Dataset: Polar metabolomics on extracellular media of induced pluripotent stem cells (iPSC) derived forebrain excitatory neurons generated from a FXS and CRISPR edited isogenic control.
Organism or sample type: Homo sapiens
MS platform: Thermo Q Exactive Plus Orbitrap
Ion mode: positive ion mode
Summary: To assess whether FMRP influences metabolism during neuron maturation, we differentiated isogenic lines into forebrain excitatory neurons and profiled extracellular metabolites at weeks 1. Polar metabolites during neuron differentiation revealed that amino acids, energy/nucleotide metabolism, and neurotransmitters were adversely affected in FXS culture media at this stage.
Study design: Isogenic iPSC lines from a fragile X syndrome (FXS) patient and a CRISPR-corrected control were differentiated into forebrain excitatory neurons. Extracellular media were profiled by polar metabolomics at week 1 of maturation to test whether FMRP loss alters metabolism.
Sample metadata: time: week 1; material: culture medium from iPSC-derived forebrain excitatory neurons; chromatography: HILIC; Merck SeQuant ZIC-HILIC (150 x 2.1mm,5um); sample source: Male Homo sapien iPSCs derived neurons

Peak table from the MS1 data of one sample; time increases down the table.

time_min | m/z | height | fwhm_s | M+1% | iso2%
12.65 | 236.073 | 6.0e4 | 23 | - | -
12.65 | 212.087 | 5.3e4 | 10 | - | -
12.65 | 377.162 | 4.6e4 | 26 | - | -
12.65 | 521.234 | 4.3e4 | 16 | - | -
12.65 | 477.271 | 4.2e4 | 13 | - | -
12.65 | 179.118 | 3.7e4 | 25 | - | -
12.65 | 340.190 | 3.0e4 | 9 | - | -
12.65 | 364.220 | 2.9e4 | 7 | - | -
12.65 | 115.050 | 2.9e4 | 19 | - | -
12.65 | 170.093 | 2.2e4 | 36 | - | -
12.68 | 331.165 | 1.3e5 | 19 | - | -
12.68 | 214.099 | 1.1e5 | 33 | - | -
12.68 | 505.257 | 5.9e4 | 12 | - | -
12.68 | 451.124 | 3.9e4 | 13 | - | -
12.68 | 197.129 | 3.8e4 | 78 | - | -
12.70 | 250.051 | 4.2e5 | 29 | 9 | -
12.70 | 83.061 | 2.7e5 | 12 | - | -
12.70 | 70.066 | 2.6e5 | 38 | - | -
12.70 | 137.071 | 2.2e5 | 29 | - | -
12.70 | 101.108 | 1.0e5 | 27 | - | -
12.70 | 216.066 | 4.7e4 | 17 | - | -
12.70 | 445.164 | 3.9e4 | 25 | - | -
12.70 | 200.201 | 3.3e4 | 71 | - | -
12.70 | 283.165 | 3.1e4 | 14 | - | -
12.70 | 77.071 | 2.7e4 | 22 | - | -
12.70 | 232.170 | 2.7e4 | 27 | - | -
12.70 | 119.093 | 2.4e4 | 16 | - | -
12.72 | 340.267 | 2.6e4 | 16 | - | -
12.72 | 154.053 | 2.4e4 | 10 | - | -
12.75 | 147.055 | 3.3e4 | 14 | - | -
12.75 | 121.084 | 3.2e4 | 17 | - | -
12.77 | 231.069 | 1.3e5 | 35 | - | -
12.77 | 291.024 | 3.9e4 | 35 | - | -
12.77 | 399.157 | 3.7e4 | 22 | - | -
12.77 | 152.107 | 3.6e4 | 148 | - | -
12.77 | 180.138 | 2.5e4 | 14 | - | -
12.77 | 74.077 | 2.3e4 | 130 | - | -
12.80 | 211.072 | 3.0e4 | 9 | - | -
12.80 | 154.098 | 2.8e4 | 74 | - | -
12.82 | 124.041 | 1.4e5 | 22 | - | -
12.82 | 263.146 | 8.5e4 | 41 | - | -
12.82 | 365.105 | 4.4e4 | 33 | - | -
12.82 | 252.048 | 4.1e4 | 26 | - | -
12.82 | 297.041 | 3.7e4 | 27 | - | -
12.84 | 140.068 | 7.8e4 | 87 | - | -
12.84 | 257.148 | 3.7e4 | 12 | - | -
12.84 | 118.075 | 3.3e4 | 32 | - | -
12.84 | 232.040 | 3.3e4 | 41 | - | -
12.84 | 223.955 | 2.7e4 | 10 | - | -
12.84 | 202.108 | 2.6e4 | 19 | - | -
12.87 | 104.071 | 3.7e5 | 59 | - | -
12.87 | 118.069 | 3.2e4 | 14 | - | -
12.89 | 99.092 | 7.9e4 | 58 | - | -
12.89 | 315.039 | 3.5e4 | 33 | - | -
12.89 | 331.016 | 3.5e4 | 41 | - | -
12.89 | 188.107 | 2.3e4 | 23 | - | -
12.89 | 179.118 | 2.0e4 | 19 | - | -
12.92 | 70.066 | 2.5e5 | 14 | - | -
12.92 | 118.082 | 8.6e4 | 52 | - | -
12.92 | 185.128 | 2.3e4 | 7 | - | -
12.94 | 149.071 | 3.5e4 | 10 | - | -
12.94 | 226.936 | 2.8e4 | 9 | - | -
12.97 | 128.071 | 4.2e5 | 101 | 9 | -
12.97 | 137.082 | 2.8e4 | 30 | - | -
12.97 | 170.065 | 1.8e4 | 10 | - | -
12.99 | 175.110 | 1.7e5 | 20 | - | -
12.99 | 175.107 | 7.2e4 | 30 | - | -
12.99 | 160.097 | 2.8e4 | 116 | - | -
12.99 | 117.139 | 2.1e4 | 22 | - | -
12.99 | 239.932 | 2.1e4 | 13 | - | -
13.01 | 105.954 | 3.7e4 | 48 | - | -
13.01 | 173.129 | 2.7e4 | 22 | - | -
13.01 | 286.237 | 2.4e4 | 12 | - | -
13.01 | 188.129 | 2.1e4 | 12 | - | -
13.04 | 175.129 | 1.8e5 | 25 | - | -
13.04 | 147.984 | 4.8e4 | 100 | - | -
13.04 | 242.175 | 2.9e4 | 20 | - | -
13.04 | 156.074 | 2.5e4 | 6 | - | -
13.04 | 172.147 | 2.3e4 | 19 | - | -
13.06 | 175.095 | 4.4e4 | 13 | - | -
13.09 | 102.128 | 2.2e5 | 251 | - | -
13.09 | 277.073 | 3.9e4 | 27 | - | -
13.09 | 283.165 | 3.5e4 | 16 | - | -
13.09 | 238.180 | 3.4e4 | 96 | - | -
13.09 | 115.050 | 3.1e4 | 14 | - | -
13.09 | 171.109 | 2.7e4 | 13 | - | -
13.11 | 175.111 | 2.9e5 | 13 | - | -
13.11 | 292.198 | 9.5e4 | 25 | - | -
13.11 | 175.131 | 9.0e4 | 23 | - | -
13.11 | 259.075 | 6.9e4 | 25 | - | -
13.11 | 123.092 | 4.2e4 | 39 | - | -
13.11 | 120.091 | 3.8e4 | 6 | - | -
13.11 | 275.040 | 3.8e4 | 20 | - | -
13.11 | 213.075 | 3.1e4 | 13 | - | -
13.11 | 199.185 | 2.8e4 | 20 | - | -
13.11 | 240.171 | 2.6e4 | 20 | - | -
13.11 | 126.128 | 2.0e4 | 17 | - | -
13.13 | 349.230 | 1.5e5 | 16 | - | -
13.13 | 118.082 | 8.3e4 | 55 | - | -
13.13 | 180.136 | 7.1e4 | 27 | - | -
